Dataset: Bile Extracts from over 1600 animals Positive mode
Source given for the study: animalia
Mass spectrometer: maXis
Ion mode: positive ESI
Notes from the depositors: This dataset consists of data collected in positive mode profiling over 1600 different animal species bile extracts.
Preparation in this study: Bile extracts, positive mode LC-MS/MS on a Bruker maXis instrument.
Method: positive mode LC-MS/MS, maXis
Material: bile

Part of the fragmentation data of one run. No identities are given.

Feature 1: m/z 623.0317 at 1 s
Mass	int
540.006	100
623.031	87
477.989	36
558.019	32
475.993	23
393.969	21
455.985	18
415.973	16
413.976	14
331.952	11
351.958	10
541.012	10
289.945	7
457.985	7
478.985	5
353.954	5
125.992	5
539.899	5
411.981	5
291.938	5
290.926	5
395.968	4

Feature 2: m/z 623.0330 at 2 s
Mass	int
540.007	100
623.033	98
477.988	42
558.018	36
475.995	26
393.970	25
455.986	22
413.978	15
415.971	14
331.952	14
541.009	12
351.958	9
457.987	9
353.955	7
289.941	6
329.960	5
395.961	5
287.946	5
478.981	5
559.025	5
333.947	4
269.939	4

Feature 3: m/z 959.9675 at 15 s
Mass	int
296.066	100
280.092	99
221.021	43
104.105	23
236.999	19
297.061	18
281.094	16
242.924	13
122.924	12
298.064	10
232.893	9
236.971	9
258.902	6
220.986	6
114.893	6
226.950	6
250.864	5
203.048	5
238.996	5
112.897	5
209.050	5
234.900	5

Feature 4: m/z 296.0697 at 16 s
Mass	int
104.109	100
236.999	35
162.051	16
180.909	14
296.069	12
160.041	11
192.015	10
214.011	9
169.981	8
225.996	6
228.024	6
230.032	6
100.921	6
140.077	5
229.038	5
176.003	5
203.054	5
118.084	5
229.981	5
227.941	5
152.029	5
171.995	5

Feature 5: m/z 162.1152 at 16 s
Mass	int
162.115	100
102.094	75
103.040	60
103.095	7
104.043	5

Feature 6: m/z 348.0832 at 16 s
Mass	int
221.022	100
280.094	25
104.109	18
198.978	8
214.009	6
222.030	6
162.052	2
233.065	1
140.070	1
159.031	1
174.020	1
176.038	1
176.069	1
210.023	1
223.021	1
281.097	1

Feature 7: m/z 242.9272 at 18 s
Mass	int
104.108	100
176.069	26
112.053	17
105.110	5
241.150	4
106.952	3
174.019	3
126.071	3
177.070	2

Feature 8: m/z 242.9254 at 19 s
Mass	int
104.107	100
176.068	36
112.049	17
241.156	14
105.109	10
134.019	6
104.074	5
140.067	5
126.067	5
170.051	3

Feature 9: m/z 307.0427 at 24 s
Mass	int
174.039	100
176.068	14
116.069	12
175.006	8
175.051	5
175.107	4
245.102	4
173.131	4
110.086	3
141.065	3
220.068	3
101.110	3
219.062	3
158.064	3
190.007	3
192.054	3
120.085	3
143.030	3
116.032	3
188.132	3
189.085	3
206.078	3

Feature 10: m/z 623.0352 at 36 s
Mass	int
540.007	100
623.033	87
477.987	36
558.021	31
475.993	26
393.974	26
415.974	22
455.981	17
541.014	13
331.951	11
289.946	10
539.903	9
413.958	9
413.978	8
351.964	7
311.950	7
478.988	7
221.013	7
353.953	7
457.982	6
287.949	6
280.087	6

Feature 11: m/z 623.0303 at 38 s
Mass	int
623.033	100
540.005	97
477.985	36
558.014	33
413.975	25
475.999	25
415.966	21
393.971	19
541.006	14
455.991	14
331.950	13
351.959	12
287.947	12
280.092	10
289.941	9
478.965	8
291.930	8
373.966	7
457.985	7
353.949	6
290.930	6
125.989	6

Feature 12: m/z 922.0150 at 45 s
Mass	int
922.012	100
280.090	16
296.071	13
104.112	7
236.993	6
303.091	6
258.082	6
626.116	4
96.917	4
254.142	4
563.200	4
475.116	4
187.070	4
210.011	4
244.089	4
452.061	4
677.969	4
258.062	4
397.151	4
407.110	4
362.158	3

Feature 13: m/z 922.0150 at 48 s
Mass	int
922.020	100
280.089	13
789.958	3
347.116	3
147.083	3
259.114	3
790.009	3
213.088	3
677.962	3
510.172	3
296.069	2
202.938	2
335.129	2
284.129	2
839.181	2
302.115	2
621.254	2

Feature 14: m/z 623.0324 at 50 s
Mass	int
540.006	100
623.034	84
477.992	40
558.021	33
393.969	25
455.988	22
475.998	21
331.953	17
415.973	15
413.979	15
541.007	13
351.959	10
559.022	7
333.948	6
478.978	6
289.943	5
287.947	5
309.953	5
291.943	5
391.977	5
247.931	5
494.003	5

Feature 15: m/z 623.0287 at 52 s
Mass	int
540.006	100
623.033	94
477.990	45
558.017	37
455.986	20
393.970	19
475.996	18
415.975	14
413.976	14
331.953	14
541.007	11
289.940	11
351.960	10
478.990	8
457.986	7
287.948	6
290.926	5
125.991	5
274.936	5
353.961	5
352.956	5
311.942	4

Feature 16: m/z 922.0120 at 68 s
Mass	int
922.010	100
789.969	3
677.987	3
484.182	2
303.164	2
129.074	2
133.094	2
354.117	2
147.102	2
189.081	1

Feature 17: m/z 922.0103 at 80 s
Mass	int
922.016	100
147.111	3
790.017	2
460.238	2
459.234	2
306.048	2
501.268	1
565.958	1
633.241	1

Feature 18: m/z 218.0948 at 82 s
Mass	int
144.080	100
148.072	33
218.095	32
133.052	31
107.050	21
203.072	19
146.062	14
145.089	11
143.076	10
144.051	9
173.073	7
149.073	7
131.056	6
190.100	6
202.065	5
204.074	5
145.067	5
130.070	4
155.058	4

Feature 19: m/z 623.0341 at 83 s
Mass	int
540.005	100
623.031	98
558.017	44
477.989	42
475.994	32
393.970	30
455.988	23
415.976	20
413.976	17
331.954	17
541.010	14
289.944	9
351.954	9
395.971	8
353.956	8
457.981	8
269.938	7
478.984	6
291.938	6
559.023	5
329.955	5
352.943	5

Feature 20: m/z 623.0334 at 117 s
Mass	int
540.005	100
623.033	94
477.989	39
558.015	32
393.972	28
475.995	28
455.989	17
415.974	17
413.976	17
331.954	13
541.013	11
351.949	8
478.992	7
333.945	7
457.983	6
289.942	6
353.958	5
269.933	5
559.023	5
125.994	5
352.947	5
287.947	5

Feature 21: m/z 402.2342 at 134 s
Mass	int
172.071	100
226.121	67
169.101	58
155.046	54
127.051	42
141.103	29
226.152	19
181.095	16
231.166	14
201.124	13
129.103	11
215.145	11
141.076	11
209.096	10
187.145	9
183.124	9
144.062	9
145.086	9
186.121	9
191.084	8
187.120	8
144.080	8

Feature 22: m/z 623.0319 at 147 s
Mass	int
540.007	100
623.033	93
477.989	40
558.014	31
475.994	24
393.971	22
455.989	17
413.978	16
415.972	14
331.953	14
541.008	14
351.960	9
289.943	8
290.928	6
333.950	6
457.984	6
373.962	5
395.967	5
353.954	5
125.993	5
287.945	5
291.941	4

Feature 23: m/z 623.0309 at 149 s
Mass	int
540.004	100
623.029	96
477.989	41
558.019	33
475.996	26
393.971	25
455.984	20
415.976	17
331.953	16
541.011	15
413.975	15
351.958	11
289.943	8
269.937	6
457.983	6
478.986	6
290.925	5
373.960	5
125.988	4
333.950	4
291.938	4
349.965	4

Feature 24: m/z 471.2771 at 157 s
Mass	int
245.113	100
199.180	23
246.116	16
199.070	11
184.073	10
129.102	10
187.110	9
166.076	8
197.135	8
130.085	8
162.061	8
196.102	7
201.117	7
102.059	7
131.092	6
308.180	6
211.097	6
174.061	6
227.177	6
282.139	6
246.065	5
267.093	5

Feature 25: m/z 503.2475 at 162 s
Mass	int
172.073	100
301.113	53
201.085	50
102.057	42
129.068	25
173.093	25
258.110	24
132.101	22
241.079	22
101.035	20
197.130	20
144.074	18
243.133	17
130.054	17
167.078	16
155.078	15
245.104	12
301.062	11
213.090	11
215.145	10
155.042	10
273.091	10

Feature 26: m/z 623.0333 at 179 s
Mass	int
540.006	100
623.032	91
477.990	41
558.019	31
475.995	23
393.969	20
455.988	16
415.973	14
541.008	13
331.952	12
413.977	11
351.960	9
289.946	7
373.967	6
457.988	6
478.982	5
353.953	5
290.930	5
291.937	5
287.949	5
125.991	5
311.946	5

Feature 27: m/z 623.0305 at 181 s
Mass	int
540.006	100
623.031	96
477.990	42
558.012	33
393.973	24
455.983	23
475.992	21
415.973	16
413.973	14
541.012	13
331.952	12
351.959	9
289.939	7
353.958	6
478.990	6
457.975	5
269.940	5
373.966	5
559.018	5
416.953	4
204.974	4
329.957	4

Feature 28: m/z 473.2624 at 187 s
Mass	int
354.241	100
473.267	75
355.245	28
352.231	21
471.202	13
246.152	11
336.238	11
398.235	10
175.117	9
455.246	8
258.150	8
184.077	7
356.253	7
211.099	6
129.103	6
263.111	5
246.122	5
201.129	5
212.065	5
187.108	5
398.202	5
228.137	5

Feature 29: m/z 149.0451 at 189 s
Mass	int
133.013	100
115.006	42
134.015	29
102.964	13
119.076	12
116.008	12
120.985	11
120.962	9
135.006	8
107.004	8
107.056	7
134.990	6
119.060	6

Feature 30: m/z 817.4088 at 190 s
Mass	int
817.418	100
631.304	57
417.174	46
187.105	42
500.209	41
270.108	41
518.227	36
389.185	26
502.267	23
613.309	22
383.186	20
288.133	20
530.257	20
229.123	19
632.303	18
215.137	17
502.227	15
434.203	15
490.227	14
704.318	14
185.157	12
633.274	12

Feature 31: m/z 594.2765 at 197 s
Mass	int
129.102	100
226.119	52
239.101	32
294.179	32
254.112	29
244.129	19
209.093	19
367.196	12
277.154	11
550.293	10
349.188	8
147.114	7
227.120	7
208.106	6
114.093	6
295.182	6
409.208	6
255.117	5
141.104	5
130.103	5
419.188	5
532.270	5

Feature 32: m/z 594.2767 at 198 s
Mass	int
129.102	100
226.116	49
254.111	31
244.130	30
239.102	30
294.179	25
209.093	22
349.185	14
367.192	13
277.154	12
120.080	10
208.107	10
227.108	10
141.102	9
295.181	8
166.089	8
130.104	8
550.283	8
532.271	8
522.299	7
409.208	6
255.120	6

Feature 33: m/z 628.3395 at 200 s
Mass	int
414.209	100
628.337	76
397.179	48
215.137	46
611.315	30
371.201	23
415.213	23
183.088	22
585.330	18
200.116	14
342.223	14
299.182	11
354.173	8
271.187	8
612.313	7
414.127	7
282.153	7
325.199	7
211.158	7
299.217	7
330.163	7
372.203	7

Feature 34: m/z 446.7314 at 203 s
Mass	int
269.044	100
147.077	38
130.068	30
171.144	27
136.077	24
114.066	24
269.014	22
256.148	22
284.141	22
229.125	21
279.131	21
268.995	21
253.193	19
229.156	18
159.083	17
199.143	17
146.062	16
271.060	15
132.098	15
270.044	15
271.205	15
129.101	15

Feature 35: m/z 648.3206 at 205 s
Mass	int
203.067	100
316.151	93
201.123	59
518.209	41
298.138	35
175.076	27
157.062	27
231.169	26
500.192	25
229.119	22
270.143	20
271.129	20
519.222	19
367.164	19
317.155	18
288.145	18
403.188	17
204.068	14
217.115	14
385.169	14
243.119	13
129.101	13

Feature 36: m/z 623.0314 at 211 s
Mass	int
623.032	100
540.006	99
477.989	45
558.018	36
475.995	26
393.971	23
413.976	21
455.985	17
541.006	13
415.968	13
331.954	12
289.946	11
351.958	10
457.980	7
353.957	6
478.987	5
269.935	5
559.017	5
125.991	5
291.938	5
395.964	4
290.930	4

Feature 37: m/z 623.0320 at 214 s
Mass	int
540.006	100
623.030	96
558.020	37
477.984	37
475.993	24
393.969	21
455.985	19
415.972	17
413.976	13
541.013	12
331.951	12
351.964	9
289.942	7
457.984	6
333.949	5
287.944	5
478.983	5
353.957	5
291.938	4
373.970	4
269.941	4
311.947	4

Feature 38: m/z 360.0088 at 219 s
Mass	int
186.125	100
147.113	35
129.102	32
201.121	25
246.177	25
243.136	24
255.206	24
187.111	22
223.144	21
141.104	18
343.195	17
169.100	17
229.107	16
208.969	16
357.200	16
199.993	15
358.210	15
238.159	14
143.116	14
159.120	13
175.111	13
233.050	13

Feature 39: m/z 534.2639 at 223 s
Mass	int
462.265	100
337.251	33
500.212	31
463.267	30
518.226	18
338.252	10
464.270	10
319.240	9
501.219	9
227.144	9
208.063	8
126.022	7
480.276	7
335.236	5
209.132	5
519.229	5
199.147	4
213.163	4
460.251	4
352.155	3
478.261	3
227.180	3

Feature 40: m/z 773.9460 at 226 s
Mass	int
462.266	100
480.276	43
463.269	29
498.287	29
337.251	14
481.279	12
516.297	11
464.268	9
499.291	9
338.255	4
482.278	4
517.301	3
500.287	3
319.240	3
465.269	2
227.144	1
126.022	1
518.299	1
208.064	1

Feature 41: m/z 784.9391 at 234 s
Mass	int
538.281	100
462.264	97
480.277	39
463.271	31
539.282	28
520.268	24
498.288	21
337.251	21
481.279	14
464.270	10
502.259	10
540.285	9
516.295	8
413.266	8
521.272	7
499.291	7
268.162	7
338.258	6
482.281	5
395.249	5
480.200	5
271.197	5

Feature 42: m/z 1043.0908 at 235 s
Mass	int
462.266	100
498.286	93
480.275	81
538.281	77
516.296	65
1031.593	60
499.289	35
1032.601	32
463.268	29
481.279	24
539.282	22
517.302	21
1033.592	17
500.291	11
464.272	10
482.278	10
1034.604	10
337.250	9
540.277	7
533.321	7
518.294	6
539.224	5

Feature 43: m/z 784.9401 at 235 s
Mass	int
462.266	100
538.281	83
480.275	37
539.280	28
463.268	27
520.271	24
498.285	22
337.250	16
481.276	10
413.265	10
464.262	9
499.292	8
540.283	7
521.276	7
516.298	5
502.262	5
521.248	4
462.163	4
338.253	4
484.252	4
500.297	4
319.240	4

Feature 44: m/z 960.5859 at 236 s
Mass	int
373.279	100
462.268	60
480.276	42
498.289	32
374.290	20
463.272	18
516.294	14
499.289	10
464.261	9
481.278	7
337.257	6
888.571	6
445.309	6
375.286	6
482.272	5
889.573	5
498.195	4
517.312	4
888.489	4
445.272	3
378.237	3
888.401	3

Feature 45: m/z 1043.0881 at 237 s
Mass	int
498.288	100
462.264	91
538.281	85
480.276	77
516.298	60
1031.593	55
1032.592	35
499.293	32
463.268	32
539.283	31
481.277	27
517.303	18
1033.596	16
337.252	9
500.289	9
540.287	8
464.258	8
482.277	8
518.301	7
1034.583	6
520.271	6
480.181	5

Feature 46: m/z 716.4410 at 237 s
Mass	int
401.285	100
462.267	72
463.272	30
337.251	29
402.288	25
480.282	17
407.267	14
462.209	9
403.295	8
319.240	7
498.283	7
481.286	7
464.265	6
499.287	6
480.223	5
482.270	5
126.022	4
320.250	4
484.251	4
408.273	4
516.304	4
227.139	4

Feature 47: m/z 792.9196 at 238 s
Mass	int
462.267	100
463.270	38
480.275	32
337.249	19
498.291	15
481.283	13
500.214	11
338.257	10
462.186	8
464.267	7
538.281	7
554.238	6
499.288	6
516.312	5
518.201	5
279.174	5
319.243	4
482.281	4
501.215	4
208.054	4
550.295	2
352.163	2

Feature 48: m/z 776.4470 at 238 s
Mass	int
462.266	100
480.276	42
463.270	32
498.287	28
337.251	16
481.280	13
516.298	10
464.267	9
499.290	8
338.256	5
482.278	4
319.239	3
517.302	3
500.289	3
465.269	2
227.143	2
126.022	1
208.065	1

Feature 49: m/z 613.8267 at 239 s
Mass	int
462.266	100
337.254	54
463.268	30
129.104	25
319.240	24
126.020	16
227.146	16
480.270	16
295.245	12
338.256	11
199.150	10
209.151	10
464.264	10
209.126	10
352.153	9
612.277	8
535.216	8
367.190	8
215.149	8
159.120	8
279.161	7
465.250	7

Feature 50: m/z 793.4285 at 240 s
Mass	int
462.265	100
463.265	29
480.277	28
337.250	21
498.284	14
259.145	14
500.217	11
481.270	10
279.169	10
554.253	9
501.222	7
338.254	6
559.381	6
499.285	6
464.252	6
538.263	5
126.021	5
518.221	5
516.301	4
482.283	4
319.235	3
517.299	3

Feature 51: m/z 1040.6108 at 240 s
Mass	int
498.286	100
462.268	94
480.277	90
538.280	84
516.298	70
1031.597	59
1032.603	43
463.270	33
481.281	31
499.290	26
517.299	24
539.284	21
1033.601	19
482.278	16
464.264	14
500.294	14
483.277	9
518.292	9
533.321	8
520.270	8
540.282	7
337.253	7

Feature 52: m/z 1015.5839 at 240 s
Mass	int
462.266	100
498.286	93
480.276	82
516.298	70
463.271	33
481.281	29
499.293	25
517.305	21
464.270	13
482.281	13
500.291	12
337.254	9
518.292	6
465.288	4
498.161	3
1013.581	3
501.300	3
483.288	3
531.253	3
1005.530	3
480.148	2
482.192	2

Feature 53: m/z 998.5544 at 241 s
Mass	int
462.266	100
480.278	33
463.270	29
337.252	20
498.286	13
481.282	9
464.266	8
338.255	6
516.301	5
319.246	4
499.292	3
482.279	2
465.270	2
352.156	2
227.144	2
208.063	2
480.164	2
498.212	1
444.266	1
126.022	1
517.299	1
500.287	1

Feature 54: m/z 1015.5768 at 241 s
Mass	int
498.288	100
462.267	95
480.276	91
516.298	69
499.291	33
481.283	32
463.271	31
517.302	19
464.274	13
482.278	10
500.289	9
337.252	8
518.307	8
481.209	4
538.286	3
501.294	2
463.179	2
483.279	2
1013.576	2
478.280	2
519.291	2
465.265	2

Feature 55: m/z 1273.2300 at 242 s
Mass	int
1031.597	100
498.289	73
516.299	59
1032.597	54
462.265	52
480.275	51
1033.601	32
499.292	21
517.301	19
481.280	18
463.269	14
1034.599	12
518.301	9
464.265	8
1013.590	6
482.274	6
500.287	6
337.255	6
1035.612	4
1032.410	3
1014.590	3
517.235	3

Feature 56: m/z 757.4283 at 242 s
Mass	int
462.266	100
480.277	37
463.269	30
337.249	21
498.289	18
481.281	12
464.270	8
516.301	8
499.288	7
338.254	6
482.278	4
319.239	3
462.140	3
500.281	3
208.060	2
517.303	2
289.216	2
465.262	2
227.137	2
518.302	2
126.020	1
255.209	1

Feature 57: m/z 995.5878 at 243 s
Mass	int
462.266	100
480.278	36
463.271	25
337.251	19
498.287	17
426.261	10
464.271	8
481.278	8
444.272	7
446.287	6
516.300	5
499.288	4
482.311	4
410.268	4
338.251	4
408.259	4
427.264	3
319.242	3
333.219	3
428.277	3
445.276	3
408.233	2

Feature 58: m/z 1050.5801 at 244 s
Mass	int
462.268	100
498.288	88
480.277	78
516.297	54
538.276	42
1031.594	40
463.272	33
499.289	27
517.299	25
481.280	24
1032.597	20
1033.602	13
539.286	11
464.262	10
533.330	10
500.292	9
337.248	9
518.296	8
1034.543	7
1033.513	7
539.229	5
482.258	4

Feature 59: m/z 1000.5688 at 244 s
Mass	int
462.265	100
463.269	33
480.277	32
337.251	19
498.289	15
481.283	12
464.268	8
338.254	6
516.297	5
499.294	4
482.286	3
446.287	3
319.242	3
428.275	2
126.023	2
465.272	2
410.268	2
227.142	2
208.066	2
444.277	2
352.154	2
445.276	2

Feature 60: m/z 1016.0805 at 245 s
Mass	int
480.280	100
462.266	92
498.289	84
516.297	55
481.287	30
463.272	29
499.290	27
517.303	19
464.274	11
500.292	10
482.293	9
337.255	6
518.297	6
501.283	3
538.283	3
483.279	2
995.567	2
338.262	2
465.257	2
996.617	2
499.185	2
480.141	2

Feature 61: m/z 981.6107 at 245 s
Mass	int
462.267	100
480.277	30
463.269	29
412.287	18
337.249	17
498.288	15
430.292	12
464.263	11
481.277	7
516.296	7
499.285	6
413.298	6
466.316	6
338.257	5
412.235	3
431.303	3
319.247	3
482.277	3
499.241	3
227.140	2
448.303	2
480.170	2

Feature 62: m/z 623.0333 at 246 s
Mass	int
540.006	100
623.031	93
477.991	39
558.017	33
475.995	24
455.986	20
393.971	19
413.977	17
415.972	16
541.008	13
331.956	12
351.959	8
289.942	8
457.981	7
290.927	6
353.952	6
478.994	5
287.950	5
125.993	5
269.935	4
395.967	4
373.963	4

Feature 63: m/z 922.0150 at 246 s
Mass	int
922.014	100
462.265	22
463.273	5
337.253	4
480.265	4
498.282	4
481.282	3
227.141	2
677.974	2
789.992	2
338.250	2
464.252	2
213.157	1
499.280	1
405.218	1
565.983	1
319.244	1
312.228	1
463.226	1
126.024	1
538.265	1
263.142	1
